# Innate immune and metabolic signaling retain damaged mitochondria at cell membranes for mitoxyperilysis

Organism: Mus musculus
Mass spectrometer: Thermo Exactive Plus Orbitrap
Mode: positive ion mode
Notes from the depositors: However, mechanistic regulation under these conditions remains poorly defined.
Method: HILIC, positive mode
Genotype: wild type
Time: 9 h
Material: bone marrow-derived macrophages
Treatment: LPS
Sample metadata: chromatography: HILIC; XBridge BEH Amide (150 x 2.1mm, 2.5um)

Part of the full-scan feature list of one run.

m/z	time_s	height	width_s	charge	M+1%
791.0243	961	5.4e5	9	-	-
270.1306	961	5.1e5	7	-	-
280.9974	961	5.1e5	11	-	-
363.0005	961	5.0e5	11	-	-
772.5056	961	4.9e5	9	-	-
247.0159	961	4.8e5	9	-	-
290.9796	961	4.3e5	11	-	-
700.9930	961	4.1e5	9	-	-
731.5049	961	3.9e5	9	-	-
352.1331	961	3.9e5	7	-	-
609.0106	961	3.8e5	11	-	-
454.9852	961	3.7e5	7	-	-
718.9768	961	3.6e5	23	-	-
207.0236	961	3.5e5	11	-	-
597.5107	961	3.4e5	9	-	-
627.0195	961	3.4e5	11	-	-
750.0220	961	3.3e5	11	-	-
362.9561	961	2.8e5	25	-	-
759.9778	961	2.7e5	25	-	-
841.9801	961	2.5e5	11	-	-
84.1235	961	2.5e5	11	-	-
179.0677	961	2.5e5	11	-	-
189.0131	961	2.5e5	14	-	-
852.9713	961	2.0e5	9	-	-
845.0210	964	2.8e6	31	-	-
885.0207	964	1.7e6	27	1	11
393.2965	964	4.7e5	60	-	-
677.9742	964	4.3e5	25	-	-
832.4954	964	3.1e5	9	-	-
128.9533	964	2.9e5	38	-	-
518.0143	966	7.9e5	31	-	-
543.9813	966	3.4e5	7	-	-
554.9712	966	3.1e5	20	-	-
280.9533	966	2.7e5	9	-	-
237.1456	966	2.7e5	43	-	-
221.1144	966	2.0e5	18	-	-
850.0516	968	2.9e6	9	1	19
891.5553	968	1.6e6	18	2	61
727.5502	968	1.5e6	18	-	-
645.0461	968	1.3e6	7	-	-
850.5534	968	1.3e6	15	1	17
307.2235	968	4.2e5	130	-	-
183.0739	968	3.2e5	9	-	-
245.0558	968	3.1e5	13	-	-
652.0818	970	2.4e6	13	2	48
686.0467	970	2.3e6	15	-	-
734.5859	970	2.0e6	13	-	-
775.5865	970	1.9e6	11	-	-
816.5883	970	1.7e6	11	-	-
857.5890	970	1.6e6	11	-	-
693.5839	970	1.3e6	11	-	-
505.0339	970	1.2e6	11	-	-
91.6218	970	1.1e6	15	-	-
104.1069	970	1.0e6	9	-	-
587.0366	970	1.0e6	13	-	-
281.0534	970	8.9e5	13	-	-
686.5484	970	7.8e5	15	-	-
669.0390	970	6.9e5	15	-	-
351.0563	970	6.0e5	11	-	-
479.0127	970	4.9e5	11	-	-
681.0586	970	4.8e5	7	-	-
425.0274	970	3.3e5	9	-	-
227.1250	970	2.7e5	36	-	-
789.6579	972	3.0e6	11	-	-
864.1233	972	2.9e6	11	2	80
741.6216	972	2.2e6	11	2	60
659.6192	972	2.2e6	11	-	-
284.0687	972	2.1e6	9	-	-
536.1144	972	1.2e6	9	2	50
445.1945	972	1.1e6	11	-	-
423.0306	972	1.0e6	11	-	-
259.0721	972	8.4e5	11	-	-
131.1178	972	7.5e5	11	-	-
570.0792	972	6.7e5	13	-	-
611.5815	972	6.3e5	9	-	-
282.9447	972	5.4e5	9	-	-
625.6532	975	3.0e6	9	-	-
284.0660	975	2.6e6	11	-	-
584.1510	975	2.5e6	9	2	57
871.6607	975	2.5e6	9	1	29
673.1891	975	2.4e6	7	-	-
454.1109	975	1.6e6	7	-	-
324.0953	975	1.5e6	11	-	-
885.7322	975	1.3e6	7	-	-
99.0913	975	1.2e6	9	-	-
341.0276	975	1.0e6	11	-	-
577.6170	975	9.2e5	11	-	-
279.0976	975	8.9e5	9	-	-
433.0591	975	7.9e5	9	-	-
157.1334	975	7.0e5	11	-	-
125.9354	975	3.5e5	9	-	-
695.0890	977	1.5e6	18	-	-
777.0902	977	1.1e6	13	-	-
735.0865	977	8.3e5	13	-	-
751.0402	977	5.2e5	7	-	-
211.1051	977	4.0e5	18	-	-
387.0538	977	4.0e5	13	-	-
129.0520	977	3.9e5	52	-	-
589.0335	977	3.0e5	11	-	-
507.0308	977	2.2e5	11	-	-
